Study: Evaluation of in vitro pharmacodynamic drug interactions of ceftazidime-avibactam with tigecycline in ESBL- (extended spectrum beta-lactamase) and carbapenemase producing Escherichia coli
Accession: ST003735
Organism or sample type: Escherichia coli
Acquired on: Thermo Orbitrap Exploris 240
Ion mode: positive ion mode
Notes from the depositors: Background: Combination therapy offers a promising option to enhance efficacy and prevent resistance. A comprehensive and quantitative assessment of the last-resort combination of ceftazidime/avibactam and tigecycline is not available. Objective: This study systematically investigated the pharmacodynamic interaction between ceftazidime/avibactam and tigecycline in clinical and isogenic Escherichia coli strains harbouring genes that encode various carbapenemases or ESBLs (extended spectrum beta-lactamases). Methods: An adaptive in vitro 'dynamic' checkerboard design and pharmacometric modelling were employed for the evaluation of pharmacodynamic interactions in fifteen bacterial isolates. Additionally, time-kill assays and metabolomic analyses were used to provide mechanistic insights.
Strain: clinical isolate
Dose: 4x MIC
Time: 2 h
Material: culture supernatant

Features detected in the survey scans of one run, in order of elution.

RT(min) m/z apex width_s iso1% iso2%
8.89 289.187 9.4e5 13 - -
8.89 410.192 9.0e5 11 17 -
8.89 291.097 7.9e5 18 - -
8.89 245.138 7.3e5 7 - -
8.91 253.118 6.1e6 6 15 -
8.91 227.100 4.4e6 6 9 -
8.91 159.113 2.2e6 6 - -
8.91 317.182 1.1e6 7 - -
8.91 281.113 1.0e6 10 - -
8.91 272.160 8.3e5 12 - -
8.91 541.345 7.1e5 8 30 -
8.91 426.245 6.0e5 15 - -
8.92 167.089 8.8e5 34 - -
8.92 263.139 8.7e5 150 - -
8.94 233.149 8.7e5 34 - -
8.94 158.117 6.1e5 152 - -
8.95 332.181 2.7e6 6 - -
8.95 354.163 1.1e6 6 - -
8.95 299.100 9.0e5 10 - -
8.95 592.318 8.9e5 4 - -
8.95 94.062 6.9e5 9 - -
8.97 381.247 7.1e6 10 24 -
8.97 251.141 3.8e6 10 - -
8.97 488.286 3.2e6 15 32 -
8.97 559.381 2.9e6 8 37 -
8.97 176.092 1.3e6 15 - -
8.97 465.207 8.4e5 12 - -
8.97 305.108 7.8e5 12 - -
8.97 359.279 6.8e5 9 - -
8.97 370.158 6.3e5 13 - -
8.98 361.271 2.1e6 10 - -
8.98 443.224 1.9e6 10 - -
8.98 348.176 1.7e6 12 - -
8.98 228.416 1.6e6 13 - -
8.98 304.299 1.3e6 67 - -
8.98 393.249 1.2e6 10 - -
8.98 250.144 9.1e5 13 - -
9.00 519.229 2.2e6 5 - -
9.01 424.207 2.4e6 5 18 -
9.01 87.044 1.4e6 12 - -
9.01 262.141 9.8e5 8 - -
9.03 521.281 4.3e6 6 21 -
9.03 543.263 1.4e6 10 - -
9.05 123.078 6.4e6 11 - -
9.05 575.303 1.9e6 5 20 -
9.05 622.328 1.0e6 7 - -
9.05 673.422 7.8e5 9 - -
9.05 717.521 7.2e5 6 - -
9.05 330.106 6.5e5 8 - -
9.06 362.192 6.7e6 19 18 -
9.06 122.062 5.6e6 6 - -
9.06 253.118 5.2e6 7 - -
9.06 489.255 5.1e6 6 24 -
9.06 122.088 3.6e6 5 - -
9.06 122.075 3.0e6 11 - -
9.06 386.192 2.8e6 7 - -
9.06 122.074 2.8e6 6 - -
9.06 334.139 2.0e6 9 28 -
9.06 511.236 1.9e6 5 - -
9.06 339.166 1.5e6 6 - -
9.06 442.229 1.4e6 6 - -
9.06 332.331 1.3e6 137 - -
9.06 360.262 1.1e6 8 - -
9.06 342.202 7.2e5 8 - -
9.06 144.063 6.7e5 13 - -
9.08 122.100 4.9e6 6 - -
9.08 337.148 2.5e6 7 - -
9.08 308.124 2.2e6 9 - -
9.08 373.280 1.8e6 20 - -
9.08 421.255 1.7e6 7 25 -
9.08 122.117 1.3e6 11 - -
9.08 596.303 1.0e6 10 - -
9.09 336.191 2.3e6 6 - -
9.09 244.129 2.1e6 6 - -
9.09 384.174 1.9e6 13 21 -
9.09 531.277 1.7e6 5 - -
9.09 539.281 1.1e6 10 - -
9.09 502.250 8.4e5 4 - -
9.09 164.029 7.3e5 9 - -
9.11 414.198 2.2e6 10 25 -
9.11 473.235 1.5e6 10 31 -
9.11 556.271 1.1e6 7 - -
9.11 218.115 8.3e5 6 - -
9.11 249.125 7.6e5 6 - -
9.11 712.360 7.6e5 6 - -
9.11 83.060 6.3e5 9 - -
9.11 578.302 6.2e5 7 - -
9.12 359.192 1.4e6 13 - -
9.12 505.232 1.2e6 16 - -
9.12 84.044 1.1e6 9 - -
9.12 287.103 1.0e6 16 - -
9.12 70.064 8.3e5 9 - -
9.12 189.087 6.9e5 15 - -
9.14 260.160 7.0e5 7 - -
9.15 132.065 6.2e6 5 - -
9.15 75.063 7.1e5 13 - -
9.17 70.065 5.3e6 5 - -
9.17 301.150 2.9e6 10 15 -
9.17 184.071 9.4e5 7 - -
9.17 176.103 8.3e5 11 - -
9.17 148.077 7.6e5 24 - -
9.17 738.376 6.3e5 8 51 -
9.18 424.207 2.9e6 5 19 -
9.18 332.181 2.4e6 6 - -
9.18 368.229 2.4e6 13 17 -
9.18 134.081 2.0e6 8 - -
9.18 217.129 2.0e6 11 - -
9.18 283.140 1.4e6 9 - -
9.18 306.165 1.3e6 7 - -
9.18 581.255 6.3e5 6 - -
9.20 521.281 4.5e6 5 20 -
9.20 243.134 1.2e6 15 - -
9.20 543.263 9.1e5 4 - -
9.20 148.060 8.9e5 6 - -
9.20 201.123 6.7e5 16 - -
9.22 70.065 6.1e6 10 - -
9.22 86.060 1.4e6 20 - -
9.22 122.100 9.9e5 4 - -
9.22 262.141 9.9e5 6 - -
9.22 159.076 6.4e5 10 - -
9.23 237.090 1.1e6 9 - -
9.23 267.117 1.0e6 12 - -
9.23 261.137 6.6e5 5 - -
9.25 357.176 3.9e6 14 15 -
9.25 475.239 3.4e6 12 28 -
9.25 322.143 2.8e6 12 13 7
9.25 122.100 8.9e5 9 - -
9.26 589.366 2.5e6 11 23 -
9.26 334.139 2.2e6 7 16 -
9.26 318.166 1.9e6 17 - -
9.26 271.151 7.1e5 7 - -
9.28 72.081 5.0e6 13 - -
9.28 349.150 1.4e6 9 21 -
9.29 502.334 5.1e6 8 23 3
9.29 239.102 2.4e6 7 13 -
9.29 146.081 1.2e6 22 - -
9.29 345.188 9.5e5 7 15 29
9.29 455.224 9.0e5 7 24 -
9.31 403.175 2.6e6 7 15 -
9.32 398.239 7.0e5 16 21 -
9.32 463.185 6.7e5 11 18 -
9.32 287.117 6.2e5 10 - -
9.34 150.058 4.6e6 6 - -
9.34 386.192 2.6e6 8 18 19
9.34 487.250 1.0e6 12 29 -
9.34 222.076 6.2e5 6 - -
9.36 388.151 2.8e6 12 17 6
9.36 332.181 1.7e6 7 - -
9.36 444.317 1.7e6 9 25 -
9.36 383.203 1.2e6 10 18 -
9.37 182.092 4.9e6 13 9 -
9.37 269.110 7.3e5 6 - -
9.39 72.081 4.8e6 5 - -
9.39 724.372 9.6e5 8 43 -
9.40 199.107 1.9e6 9 - -
9.40 581.295 6.4e5 9 55 -
9.40 288.155 6.0e5 9 - -
9.42 265.129 2.5e6 10 10 -
9.42 249.098 1.5e6 9 13 -
9.42 303.145 1.1e6 13 - -
9.42 289.090 9.1e5 9 12 -
9.42 74.023 7.8e5 9 - -
9.42 482.235 6.8e5 8 - -
9.42 408.185 6.3e5 7 - -
9.42 685.350 6.3e5 10 35 -
9.43 122.083 1.9e6 7 - -
9.43 386.203 1.4e6 12 17 -
9.43 149.026 9.9e5 10 - -
9.43 122.085 7.8e5 4 - -
9.45 487.203 1.0e6 6 26 -
9.45 188.035 8.9e5 9 - -
9.45 287.148 8.8e5 9 - -
9.45 75.026 7.3e5 9 - -
9.46 393.249 3.1e6 11 24 -
9.46 198.123 6.6e5 14 - -
9.48 467.261 1.2e6 9 - -
9.48 456.317 8.3e5 15 28 -
9.48 487.239 8.2e5 12 24 -
9.48 325.150 7.5e5 16 - -
9.50 279.145 4.3e6 11 12 3
9.50 304.150 1.7e6 9 15 -
9.51 86.096 7.1e6 6 - -
9.51 345.176 2.6e6 9 14 -
9.53 72.081 5.1e6 9 - -
9.53 440.225 1.7e6 7 20 29
9.53 183.113 1.4e6 6 14 -
9.53 269.110 7.6e5 6 - -
9.54 368.192 1.3e6 9 17 -
9.54 222.076 6.8e5 6 - -
9.54 375.169 6.4e5 8 - -
9.56 261.090 5.9e6 6 13 4
9.56 431.213 1.7e6 17 - -
9.56 301.083 1.3e6 12 - -
9.56 642.308 9.3e5 9 - -
9.57 449.214 3.0e6 7 21 -
9.57 506.297 1.0e6 20 35 -
9.59 244.129 5.2e6 6 10 -
9.59 465.201 3.9e6 9 22 5
9.59 558.287 3.2e6 7 24 5
9.59 373.255 2.5e6 8 15 -
